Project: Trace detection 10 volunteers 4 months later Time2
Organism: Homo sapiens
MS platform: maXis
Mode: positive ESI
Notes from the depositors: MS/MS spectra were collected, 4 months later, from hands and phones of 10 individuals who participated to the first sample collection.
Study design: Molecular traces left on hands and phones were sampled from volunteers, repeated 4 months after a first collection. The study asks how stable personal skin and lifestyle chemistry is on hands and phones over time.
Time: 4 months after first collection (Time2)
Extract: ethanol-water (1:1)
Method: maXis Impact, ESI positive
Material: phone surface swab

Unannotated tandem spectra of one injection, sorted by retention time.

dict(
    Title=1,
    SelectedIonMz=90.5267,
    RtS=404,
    peaks=[(79.016, 999), (88.024, 650), (88.009, 493), (88.057, 144)]
)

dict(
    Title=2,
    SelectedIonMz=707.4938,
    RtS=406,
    peaks=[(707.492, 999), (705.426, 126), (705.381, 68), (705.466, 63), (642.352, 53), (677.352, 53), (226.953, 51), (409.204, 49), (655.365, 49), (575.312, 48), (689.492, 48), (339.147, 47), (696.547, 46), (137.131, 43)]
)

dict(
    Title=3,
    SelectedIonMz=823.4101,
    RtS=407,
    peaks=[(823.414, 999), (821.019, 325), (678.383, 204), (285.177, 184), (216.924, 181), (479.285, 173), (247.132, 164), (571.461, 164), (187.028, 161), (820.511, 159), (278.216, 156), (363.290, 156), (427.179, 156), (489.161, 156)]
)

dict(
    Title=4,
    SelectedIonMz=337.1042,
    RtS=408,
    peaks=[(337.101, 999), (248.125, 372), (150.144, 367), (335.221, 367), (335.349, 367), (137.099, 331), (273.186, 325), (112.991, 319), (191.100, 313), (247.160, 301), (265.174, 290), (261.254, 242), (319.299, 242), (289.184, 160)]
)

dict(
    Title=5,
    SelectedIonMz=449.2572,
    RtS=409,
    peaks=[(369.295, 999), (370.302, 253), (409.204, 173), (449.255, 173), (313.176, 162), (447.302, 151), (251.134, 136), (397.243, 128), (123.040, 126), (165.092, 121), (371.309, 121), (95.048, 113), (169.102, 107), (207.112, 102)]
)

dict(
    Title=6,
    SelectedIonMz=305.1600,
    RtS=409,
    peaks=[(224.144, 999), (195.143, 631), (175.073, 592), (176.889, 566), (249.183, 566), (250.113, 460), (303.229, 460), (229.126, 434), (175.152, 421), (303.171, 421), (80.947, 355), (81.996, 79)]
)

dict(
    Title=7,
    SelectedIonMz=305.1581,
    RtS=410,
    peaks=[(305.156, 999), (247.123, 173), (176.099, 149), (283.161, 149), (174.053, 144), (241.150, 133), (258.998, 133), (231.116, 130), (111.083, 117), (158.017, 115), (207.178, 85), (275.161, 83), (171.010, 69), (243.731, 40)]
)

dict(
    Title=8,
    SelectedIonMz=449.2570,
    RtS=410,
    peaks=[(369.299, 999), (370.300, 321), (145.108, 186), (392.250, 181), (400.722, 181), (227.143, 178), (183.976, 171), (409.199, 171), (147.116, 158), (301.209, 158), (193.161, 155), (447.384, 155), (177.144, 150), (233.236, 148)]
)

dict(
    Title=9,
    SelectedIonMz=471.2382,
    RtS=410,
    peaks=[(471.235, 999), (391.337, 280), (253.125, 148), (392.347, 144), (383.201, 136), (133.083, 128), (216.116, 128), (373.216, 128), (174.129, 126), (105.073, 124), (367.280, 122), (444.249, 118), (325.150, 116), (428.188, 114)]
)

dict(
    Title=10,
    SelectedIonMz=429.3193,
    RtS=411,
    peaks=[(429.318, 999), (395.366, 306), (170.051, 284), (413.372, 212), (427.203, 210), (225.158, 190), (311.298, 188), (123.135, 182), (324.330, 179), (240.137, 174), (255.121, 174), (371.254, 171), (226.952, 166), (232.028, 163)]
)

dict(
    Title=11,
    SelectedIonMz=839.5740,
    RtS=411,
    peaks=[(839.569, 999), (226.951, 100), (836.644, 90), (512.354, 73), (810.923, 67), (836.541, 66), (483.346, 62), (629.399, 62), (641.369, 62), (133.086, 61), (483.176, 61), (836.445, 61), (503.321, 60), (765.254, 59)]
)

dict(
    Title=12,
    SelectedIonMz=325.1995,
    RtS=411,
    peaks=[(325.201, 999), (259.088, 260), (108.085, 252), (111.081, 248), (269.130, 239), (289.191, 239), (113.133, 235), (90.972, 230), (283.262, 230), (280.228, 222), (282.181, 222), (186.216, 213), (85.100, 209), (262.137, 196)]
)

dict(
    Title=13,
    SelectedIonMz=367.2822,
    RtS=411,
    peaks=[(367.283, 999), (365.269, 272), (365.150, 202), (159.117, 193), (348.194, 184), (113.093, 166), (263.198, 166), (352.216, 152), (325.194, 149), (111.083, 146), (343.220, 146), (95.085, 143), (177.009, 143), (354.948, 131)]
)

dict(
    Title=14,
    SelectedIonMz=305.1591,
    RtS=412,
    peaks=[(305.159, 999), (250.026, 195), (285.188, 186), (89.025, 173), (227.062, 167), (157.100, 161), (261.110, 154), (261.937, 148), (107.963, 135), (225.030, 135), (139.110, 129), (97.065, 123), (134.075, 123), (98.103, 120)]
)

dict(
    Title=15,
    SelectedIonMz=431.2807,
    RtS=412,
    peaks=[(431.279, 999), (429.320, 439), (413.350, 332), (226.955, 305), (311.302, 210), (413.378, 207), (415.749, 207), (364.141, 195), (381.303, 192), (387.205, 189), (245.131, 183), (366.133, 180), (334.258, 177), (188.160, 168)]
)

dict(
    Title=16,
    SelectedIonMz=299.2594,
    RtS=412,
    peaks=[(239.244, 999), (82.031, 804), (133.104, 735), (93.070, 700), (177.115, 700), (161.134, 654), (247.239, 654), (261.287, 654), (283.256, 643), (169.116, 562), (85.096, 551), (263.243, 539), (281.248, 517), (297.238, 494)]
)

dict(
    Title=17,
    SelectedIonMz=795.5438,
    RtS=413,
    peaks=[(795.542, 999), (793.484, 114), (464.286, 65), (312.364, 62), (500.134, 61), (433.335, 58), (309.209, 53), (792.418, 53), (726.417, 52), (227.124, 51), (245.193, 51), (334.909, 51), (395.176, 50), (541.169, 50)]
)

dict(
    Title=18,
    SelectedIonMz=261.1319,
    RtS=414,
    peaks=[(261.132, 999), (220.935, 178), (238.158, 135), (222.179, 133), (221.180, 121), (195.099, 119), (245.094, 103), (224.213, 101), (200.031, 87), (128.008, 46), (245.231, 39)]
)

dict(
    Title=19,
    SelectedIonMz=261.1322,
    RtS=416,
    peaks=[(261.132, 999), (203.141, 237), (207.121, 163), (217.120, 145), (195.074, 142), (214.084, 117), (238.152, 115), (107.973, 106), (222.188, 106), (251.037, 101), (82.029, 90)]
)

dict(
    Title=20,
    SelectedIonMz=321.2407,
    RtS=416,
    peaks=[(321.241, 999), (211.032, 459), (319.225, 370), (215.017, 354), (282.023, 250), (293.730, 169), (319.200, 153)]
)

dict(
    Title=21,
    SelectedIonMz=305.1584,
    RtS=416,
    peaks=[(305.158, 999), (143.108, 213), (269.195, 158), (303.133, 158), (220.072, 103), (245.119, 103)]
)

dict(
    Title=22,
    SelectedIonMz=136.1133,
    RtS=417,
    peaks=[(136.113, 999), (120.078, 101), (95.081, 63)]
)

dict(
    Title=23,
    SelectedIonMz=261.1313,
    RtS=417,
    peaks=[(261.132, 999), (202.032, 110), (186.123, 98), (82.024, 96), (231.092, 91), (221.154, 82), (203.142, 81), (236.949, 69), (200.084, 29)]
)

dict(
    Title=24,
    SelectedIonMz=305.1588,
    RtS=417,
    peaks=[(305.156, 999), (173.140, 132), (145.096, 103), (101.055, 97), (235.200, 85), (237.084, 85), (263.202, 80), (303.244, 59), (241.085, 17), (236.242, 10)]
)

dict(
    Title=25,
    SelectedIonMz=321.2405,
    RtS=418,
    peaks=[(321.243, 999), (135.081, 343), (279.226, 298), (298.886, 283), (287.315, 263), (252.869, 253), (319.232, 224), (279.885, 214), (281.262, 199), (261.174, 50)]
)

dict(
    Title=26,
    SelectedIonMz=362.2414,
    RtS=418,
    peaks=[(362.243, 999), (360.357, 233), (226.956, 173), (343.217, 168), (158.957, 153), (159.115, 141), (268.302, 136), (227.134, 134), (322.233, 134), (319.246, 126), (294.952, 119), (199.002, 117), (255.213, 117), (321.237, 117)]
)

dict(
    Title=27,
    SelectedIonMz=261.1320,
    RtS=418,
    peaks=[(261.131, 999), (229.802, 190), (237.060, 140), (221.160, 129), (246.757, 17)]
)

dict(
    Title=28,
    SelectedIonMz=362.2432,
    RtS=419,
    peaks=[(362.238, 999), (173.112, 179), (309.202, 162), (360.366, 159), (150.027, 156), (223.171, 153), (280.145, 153), (151.146, 150), (269.304, 136), (301.206, 136), (268.296, 133), (318.382, 127), (319.161, 127), (321.230, 127)]
)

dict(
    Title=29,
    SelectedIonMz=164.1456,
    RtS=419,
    peaks=[(164.144, 999), (135.109, 208), (122.058, 121)]
)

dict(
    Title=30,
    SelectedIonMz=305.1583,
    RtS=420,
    peaks=[(305.156, 999), (231.176, 129), (121.013, 125), (201.130, 116), (303.167, 89), (261.183, 76), (167.036, 62), (89.055, 60), (302.765, 40), (239.080, 29)]
)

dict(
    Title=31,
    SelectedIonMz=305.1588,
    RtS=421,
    peaks=[(305.158, 999), (256.910, 150), (212.236, 143), (256.222, 143), (253.071, 107), (263.201, 83)]
)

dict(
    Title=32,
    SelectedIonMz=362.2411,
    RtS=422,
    peaks=[(362.241, 999), (158.960, 327), (183.148, 257), (169.069, 245), (301.226, 210), (313.268, 198), (358.142, 187), (360.318, 179), (245.143, 167), (243.169, 159), (295.195, 155), (227.067, 148), (341.699, 148), (337.097, 144)]
)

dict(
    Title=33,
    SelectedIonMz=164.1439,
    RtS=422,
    peaks=[(164.145, 999), (135.112, 148), (101.094, 136), (97.944, 115), (149.114, 92), (122.060, 86), (105.034, 27)]
)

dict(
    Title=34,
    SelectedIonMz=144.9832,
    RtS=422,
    peaks=[(121.967, 999), (144.985, 614), (122.016, 238), (131.964, 226), (103.956, 185), (104.007, 147), (133.969, 124), (122.967, 102), (125.985, 88), (132.048, 45)]
)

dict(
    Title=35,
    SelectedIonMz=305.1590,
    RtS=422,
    peaks=[(305.157, 999), (247.123, 123), (162.141, 98), (235.163, 94), (263.197, 84), (228.870, 55), (286.914, 43), (263.123, 25)]
)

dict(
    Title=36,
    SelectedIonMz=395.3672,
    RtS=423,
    peaks=[(395.364, 999), (145.100, 544), (147.120, 511), (238.152, 412), (393.205, 388), (159.117, 379), (311.267, 355), (336.181, 317), (353.176, 312), (216.186, 308), (259.081, 294), (217.197, 289), (366.742, 289), (256.212, 284)]
)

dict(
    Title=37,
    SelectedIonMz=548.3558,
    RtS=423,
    peaks=[(548.353, 999), (546.401, 176), (545.390, 135), (537.005, 124), (545.428, 107), (510.072, 87), (491.311, 86), (270.275, 81), (497.289, 80), (421.199, 75), (93.066, 73), (339.283, 73), (545.873, 73), (128.071, 71)]
)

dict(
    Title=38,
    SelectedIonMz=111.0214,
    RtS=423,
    peaks=[(108.534, 999), (90.507, 976), (99.538, 580), (90.526, 534), (97.032, 526), (100.513, 519), (108.499, 480), (99.514, 426), (89.509, 240), (108.650, 155), (108.673, 108), (99.641, 85)]
)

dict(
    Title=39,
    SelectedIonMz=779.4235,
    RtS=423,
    peaks=[(779.414, 999), (777.525, 292), (765.226, 258), (757.768, 245), (761.097, 241), (659.475, 238), (727.914, 238), (777.450, 224), (201.110, 221), (197.047, 217), (343.213, 211), (307.162, 207), (711.093, 207), (247.173, 204)]
)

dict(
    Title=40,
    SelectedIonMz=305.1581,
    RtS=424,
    peaks=[(305.158, 999), (224.141, 267), (147.116, 247), (247.068, 226), (295.951, 222), (245.835, 197), (217.106, 177), (303.229, 177), (264.232, 156), (216.136, 148), (163.113, 136), (241.888, 136), (301.942, 127), (252.875, 90)]
)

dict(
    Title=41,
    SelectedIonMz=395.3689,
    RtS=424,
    peaks=[(395.367, 999), (393.312, 352), (393.213, 348), (322.179, 306), (155.101, 291), (95.084, 276), (97.104, 253), (91.052, 245), (131.972, 237), (375.283, 230), (291.150, 222), (159.121, 218), (334.130, 218), (111.114, 210)]
)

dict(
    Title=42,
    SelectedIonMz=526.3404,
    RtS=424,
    peaks=[(526.340, 999), (167.113, 117), (483.370, 111), (524.324, 103), (257.191, 99), (387.254, 92), (211.092, 87), (281.706, 86), (125.129, 83), (187.118, 83), (191.177, 83), (469.368, 81), (251.128, 80), (259.129, 80)]
)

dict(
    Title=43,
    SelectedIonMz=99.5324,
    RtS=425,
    peaks=[(99.052, 999), (99.512, 937)]
)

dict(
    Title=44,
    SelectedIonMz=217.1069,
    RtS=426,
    peaks=[(217.106, 999), (131.007, 204), (120.085, 158), (123.120, 155), (121.094, 112)]
)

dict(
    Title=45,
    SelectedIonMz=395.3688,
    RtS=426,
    peaks=[(81.069, 999), (230.152, 611), (395.365, 611), (393.222, 586), (147.124, 545), (159.109, 545), (309.223, 520), (110.068, 512), (107.070, 503), (234.087, 503), (393.323, 471), (350.272, 462), (376.742, 462), (161.129, 454)]
)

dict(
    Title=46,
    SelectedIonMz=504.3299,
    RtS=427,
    peaks=[(504.327, 999), (501.373, 187), (502.365, 134), (291.201, 131), (502.174, 129), (483.928, 115), (437.196, 111), (133.081, 109), (225.113, 109), (129.993, 99), (146.095, 99), (223.138, 97), (483.363, 97), (346.228, 95)]
)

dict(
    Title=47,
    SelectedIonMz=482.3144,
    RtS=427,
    peaks=[(482.316, 999), (384.230, 126), (441.226, 109), (390.678, 100), (442.304, 100), (193.125, 95), (265.141, 87), (262.249, 86), (360.250, 86), (173.143, 83), (263.236, 83), (442.223, 83), (169.058, 78), (177.117, 78)]
)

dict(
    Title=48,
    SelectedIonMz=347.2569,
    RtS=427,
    peaks=[(347.254, 999), (245.143, 392), (249.082, 386), (147.068, 379), (276.211, 373), (301.167, 316), (169.045, 297), (306.925, 285), (268.307, 259), (317.179, 228), (307.259, 221), (344.242, 145), (222.173, 120), (150.135, 114)]
)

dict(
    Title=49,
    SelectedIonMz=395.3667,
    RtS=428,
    peaks=[(395.367, 999), (107.071, 366), (123.119, 335), (241.186, 311), (393.300, 288), (149.156, 268), (187.044, 257), (331.180, 254), (117.067, 250), (145.101, 247), (109.106, 237), (137.135, 234), (133.086, 230), (197.133, 230)]
)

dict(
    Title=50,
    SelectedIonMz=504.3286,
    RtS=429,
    peaks=[(504.328, 999), (233.102, 707), (502.384, 656), (393.752, 510), (427.311, 438), (139.117, 416), (229.078, 387), (435.234, 387), (175.083, 379), (287.234, 365), (502.340, 357), (312.159, 350), (439.288, 343), (259.094, 335)]
)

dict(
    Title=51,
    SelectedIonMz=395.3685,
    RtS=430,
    peaks=[(395.368, 999), (145.101, 169), (159.119, 156), (161.132, 156), (173.134, 144), (95.083, 141), (393.294, 125), (241.192, 115), (275.270, 112), (339.301, 95), (393.210, 95), (99.119, 92), (163.103, 90), (163.148, 90)]
)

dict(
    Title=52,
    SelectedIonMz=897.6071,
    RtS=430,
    peaks=[(897.614, 999), (895.589, 349), (895.530, 244), (354.134, 220), (579.343, 220), (487.190, 203), (727.881, 203), (894.020, 203), (317.208, 200), (434.317, 200), (866.001, 200), (893.395, 193), (345.166, 190), (423.236, 186)]
)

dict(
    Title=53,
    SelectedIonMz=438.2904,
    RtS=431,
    peaks=[(438.287, 999), (177.120, 130), (243.175, 121), (302.135, 121), (435.338, 117), (255.168, 115), (389.656, 113), (329.190, 104), (377.325, 98), (396.189, 97), (328.915, 93), (159.127, 91), (377.778, 89), (282.194, 87)]
)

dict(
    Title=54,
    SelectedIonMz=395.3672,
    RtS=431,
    peaks=[(395.369, 999), (157.100, 154), (368.200, 152), (288.282, 148), (393.291, 141), (123.118, 139), (81.069, 137), (161.132, 135), (325.291, 135), (173.138, 133), (95.083, 129), (111.115, 124), (393.241, 124), (297.261, 122)]
)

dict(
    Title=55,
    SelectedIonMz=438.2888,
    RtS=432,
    peaks=[(438.286, 999), (215.186, 90), (391.340, 85), (216.924, 84), (361.328, 82), (395.113, 82), (397.275, 79), (369.683, 78), (373.262, 76), (393.255, 76), (436.726, 73), (99.091, 69), (423.326, 69), (210.056, 66)]
)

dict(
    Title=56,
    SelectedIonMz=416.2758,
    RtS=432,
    peaks=[(416.275, 999), (397.184, 170), (397.712, 154), (176.067, 142), (349.190, 133), (188.146, 128), (280.028, 126), (125.095, 124), (150.127, 117), (398.333, 112), (239.228, 108), (351.219, 103), (375.303, 103), (411.200, 103)]
)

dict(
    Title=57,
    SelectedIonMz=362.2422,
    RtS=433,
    peaks=[(362.244, 999), (158.967, 520), (226.950, 403), (150.130, 267), (251.046, 267), (205.155, 263), (299.209, 263), (230.883, 235), (185.123, 230), (319.164, 225), (90.974, 220), (360.322, 216), (261.171, 211), (321.187, 164)]
)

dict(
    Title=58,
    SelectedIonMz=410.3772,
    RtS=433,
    peaks=[(410.374, 999), (376.319, 420), (348.324, 414), (408.301, 403), (408.726, 397), (327.196, 358), (267.255, 340), (353.232, 340), (366.784, 340), (389.731, 340), (358.304, 335), (238.216, 324), (280.265, 318), (311.165, 318)]
)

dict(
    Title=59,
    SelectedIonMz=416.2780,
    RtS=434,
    peaks=[(416.276, 999), (108.046, 166), (349.189, 153), (150.127, 151), (187.099, 144), (95.079, 133), (301.133, 124), (247.192, 117), (319.292, 117), (388.173, 117), (289.153, 115), (354.288, 113), (373.166, 111), (151.077, 109)]
)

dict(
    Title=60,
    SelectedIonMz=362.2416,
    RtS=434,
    peaks=[(362.242, 999), (226.947, 238), (345.221, 160), (360.360, 123), (119.086, 119), (341.158, 115), (350.183, 112), (333.170, 108), (177.109, 95), (158.959, 93), (179.181, 93), (301.143, 93), (90.976, 87), (160.970, 84)]
)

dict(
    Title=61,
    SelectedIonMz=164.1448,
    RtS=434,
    peaks=[(164.144, 999), (121.086, 216), (144.966, 201), (146.979, 201), (145.105, 167)]
)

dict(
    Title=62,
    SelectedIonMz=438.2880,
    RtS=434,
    peaks=[(438.285, 999), (361.338, 327), (133.086, 279), (225.128, 264), (406.219, 257), (238.115, 235), (301.213, 235), (269.195, 231), (349.267, 231), (106.952, 228), (89.059, 224), (321.105, 220), (382.204, 209), (135.047, 206)]
)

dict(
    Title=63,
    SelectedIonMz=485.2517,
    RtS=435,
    peaks=[(485.252, 999), (142.939, 130), (107.086, 116), (293.205, 99), (482.312, 96), (327.286, 94), (228.187, 92), (407.885, 92), (423.359, 91), (133.985, 86), (482.806, 86), (175.144, 83), (483.325, 79), (184.073, 76)]
)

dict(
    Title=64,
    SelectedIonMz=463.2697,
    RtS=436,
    peaks=[(383.315, 999), (419.278, 237), (149.051, 216), (443.347, 208), (154.099, 190), (384.312, 190), (395.172, 190), (460.808, 172), (445.281, 169), (371.096, 157), (239.148, 154), (461.273, 154), (402.277, 151), (389.236, 142)]
)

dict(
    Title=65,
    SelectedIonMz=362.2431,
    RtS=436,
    peaks=[(362.245, 999), (226.951, 432), (95.089, 257), (269.270, 257), (333.195, 236), (301.206, 227), (340.192, 227), (360.307, 222), (234.036, 196), (90.976, 183), (159.114, 183), (278.256, 183), (151.094, 179), (320.228, 153)]
)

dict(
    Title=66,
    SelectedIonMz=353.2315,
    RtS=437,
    peaks=[(351.219, 999), (135.126, 784), (166.095, 741), (331.304, 730), (331.331, 709), (159.102, 688), (195.100, 666), (184.168, 623), (177.163, 612), (167.102, 580), (135.098, 569), (194.091, 569), (139.150, 548), (151.146, 537)]
)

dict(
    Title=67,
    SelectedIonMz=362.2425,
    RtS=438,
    peaks=[(362.239, 999), (226.954, 274), (151.107, 188), (158.962, 172), (155.138, 169), (190.023, 160), (321.262, 156), (360.311, 153), (360.254, 150), (304.236, 124), (151.080, 112), (339.023, 105), (253.170, 102), (255.172, 99)]
)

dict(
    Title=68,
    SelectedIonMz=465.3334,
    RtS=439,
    peaks=[(465.332, 999), (383.313, 631), (463.302, 344), (121.106, 267), (408.798, 251), (384.324, 230), (421.224, 226), (402.230, 214), (463.337, 214), (423.216, 206), (203.150, 202), (308.035, 202), (219.131, 194), (441.201, 194)]
)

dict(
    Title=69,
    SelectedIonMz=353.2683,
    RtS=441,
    peaks=[(353.267, 999), (338.343, 107), (351.338, 71), (351.261, 52), (296.331, 47), (351.240, 44), (250.226, 42), (333.271, 42), (198.185, 39), (331.225, 39), (226.950, 37), (338.681, 36), (153.021, 36), (216.932, 36)]
)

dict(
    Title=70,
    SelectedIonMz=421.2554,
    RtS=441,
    peaks=[(353.266, 999), (354.277, 260), (313.285, 231), (421.260, 228), (125.120, 202), (296.163, 196), (311.182, 187), (161.132, 175), (257.124, 175), (404.239, 164), (207.215, 158), (413.260, 158), (378.424, 155), (90.976, 152)]
)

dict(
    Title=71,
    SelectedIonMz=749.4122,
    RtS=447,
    peaks=[(749.408, 999), (304.263, 149), (629.452, 125), (102.063, 92), (747.466, 91), (193.108, 90), (562.348, 90), (272.144, 84), (707.472, 81), (433.102, 79), (552.504, 79), (226.953, 78), (423.252, 74), (466.350, 73)]
)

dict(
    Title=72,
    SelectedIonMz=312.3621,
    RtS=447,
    peaks=[(312.361, 999), (123.126, 174), (121.101, 164), (193.194, 161), (148.124, 154), (85.103, 146), (146.065, 146), (139.117, 141), (305.225, 136), (84.084, 134), (161.099, 134), (195.163, 134), (141.124, 126), (189.129, 126)]
)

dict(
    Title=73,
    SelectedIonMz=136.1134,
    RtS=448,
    peaks=[(136.112, 999), (121.081, 101), (106.030, 23), (134.102, 10)]
)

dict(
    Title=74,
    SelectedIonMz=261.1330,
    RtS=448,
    peaks=[(261.130, 999), (208.955, 113), (203.137, 55), (220.934, 49), (235.887, 28)]
)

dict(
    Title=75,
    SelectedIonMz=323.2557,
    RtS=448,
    peaks=[(323.253, 999), (321.234, 289), (103.083, 280), (145.064, 272), (129.095, 263), (151.111, 259), (278.219, 255), (199.170, 230), (302.692, 222), (250.186, 217), (214.069, 213), (144.813, 209), (171.106, 209), (270.172, 209)]
)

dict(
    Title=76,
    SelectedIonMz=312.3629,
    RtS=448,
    peaks=[(312.362, 999), (111.083, 125), (109.101, 100), (294.163, 98), (202.076, 95), (165.132, 84), (97.100, 75), (149.058, 75), (163.151, 74), (273.147, 74), (293.276, 74), (272.151, 59), (239.231, 28), (271.318, 28)]
)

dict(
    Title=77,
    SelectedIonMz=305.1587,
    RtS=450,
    peaks=[(305.157, 999), (303.225, 169), (288.240, 97), (266.173, 69), (149.131, 68), (284.321, 68), (206.900, 64), (265.209, 62), (303.254, 61), (233.053, 54)]
)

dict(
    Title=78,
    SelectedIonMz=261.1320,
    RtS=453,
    peaks=[(261.133, 999), (245.122, 116), (225.140, 97), (133.943, 94), (245.221, 89), (256.952, 78), (232.085, 68), (244.225, 55), (217.097, 53), (189.040, 44)]
)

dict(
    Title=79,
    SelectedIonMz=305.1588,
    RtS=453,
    peaks=[(305.159, 999), (293.178, 111), (285.258, 92), (183.030, 80), (80.947, 66), (303.227, 59)]
)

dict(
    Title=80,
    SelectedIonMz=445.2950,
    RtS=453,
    peaks=[(445.294, 999), (443.264, 181), (207.087, 159), (228.185, 142), (277.178, 142), (443.355, 140), (403.212, 136), (442.330, 124), (171.117, 115), (223.198, 111), (361.161, 105), (387.287, 105), (427.339, 103), (202.176, 99)]
)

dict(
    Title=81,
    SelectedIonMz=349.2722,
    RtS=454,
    peaks=[(349.273, 999), (111.116, 118), (303.309, 111), (106.075, 108), (313.247, 97), (151.097, 90), (89.063, 88), (285.278, 84), (247.092, 77), (329.291, 66), (304.260, 63), (347.421, 38), (278.024, 36), (347.310, 36)]
)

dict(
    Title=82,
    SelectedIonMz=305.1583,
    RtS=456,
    peaks=[(305.157, 999), (257.255, 113), (272.933, 100), (107.065, 78), (127.925, 77), (226.953, 69), (303.238, 69), (247.098, 66), (241.081, 63), (108.079, 56), (89.061, 30), (239.176, 26)]
)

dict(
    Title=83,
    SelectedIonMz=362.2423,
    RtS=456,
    peaks=[(362.241, 999), (226.948, 249), (264.203, 174), (211.066, 162), (319.228, 162), (153.129, 143), (174.910, 140), (145.002, 137), (250.091, 131), (232.067, 128), (282.873, 128), (311.123, 115), (90.976, 112), (158.963, 93)]
)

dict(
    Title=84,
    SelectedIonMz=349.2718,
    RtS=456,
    peaks=[(349.274, 999), (89.058, 291), (331.278, 286), (321.320, 268), (99.113, 209), (347.262, 200), (325.208, 186), (289.153, 182), (300.270, 127), (168.136, 109), (308.181, 91), (109.101, 59)]
)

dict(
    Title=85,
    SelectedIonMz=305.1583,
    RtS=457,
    peaks=[(305.156, 999), (137.003, 83), (281.986, 73), (303.222, 51), (281.061, 46), (153.990, 39)]
)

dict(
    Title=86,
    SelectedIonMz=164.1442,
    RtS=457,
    peaks=[(164.144, 999), (135.121, 167), (117.959, 136), (145.953, 116), (115.962, 103)]
)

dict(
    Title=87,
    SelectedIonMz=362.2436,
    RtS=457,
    peaks=[(362.243, 999), (226.952, 239), (90.974, 214), (346.869, 145), (320.199, 127), (317.186, 120), (321.208, 120), (353.090, 120), (158.969, 117), (312.170, 117), (359.846, 115), (359.929, 106), (242.136, 101), (323.241, 101)]
)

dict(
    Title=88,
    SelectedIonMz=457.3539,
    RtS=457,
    peaks=[(457.351, 999), (125.058, 191), (129.060, 181), (455.336, 162), (313.264, 147), (320.951, 137), (99.044, 134), (427.307, 132), (455.236, 132), (410.336, 127), (312.254, 117), (329.153, 117), (244.138, 112), (267.213, 112)]
)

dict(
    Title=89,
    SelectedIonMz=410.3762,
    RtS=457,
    peaks=[(410.371, 999), (348.327, 772), (408.749, 763), (379.265, 563), (212.201, 545), (376.327, 545), (123.115, 536), (247.232, 536), (408.842, 536), (226.168, 527), (161.139, 518), (254.253, 518), (333.315, 500), (181.118, 481)]
)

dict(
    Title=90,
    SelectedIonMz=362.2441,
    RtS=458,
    peaks=[(362.241, 999), (226.950, 165), (321.683, 135), (314.739, 128), (320.139, 126), (360.314, 114), (90.978, 110), (316.198, 107), (320.256, 103), (148.857, 96), (360.125, 91), (243.103, 87), (254.793, 87), (158.961, 85)]
)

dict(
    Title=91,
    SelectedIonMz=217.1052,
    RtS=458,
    peaks=[(217.104, 999), (178.090, 166), (159.004, 78)]
)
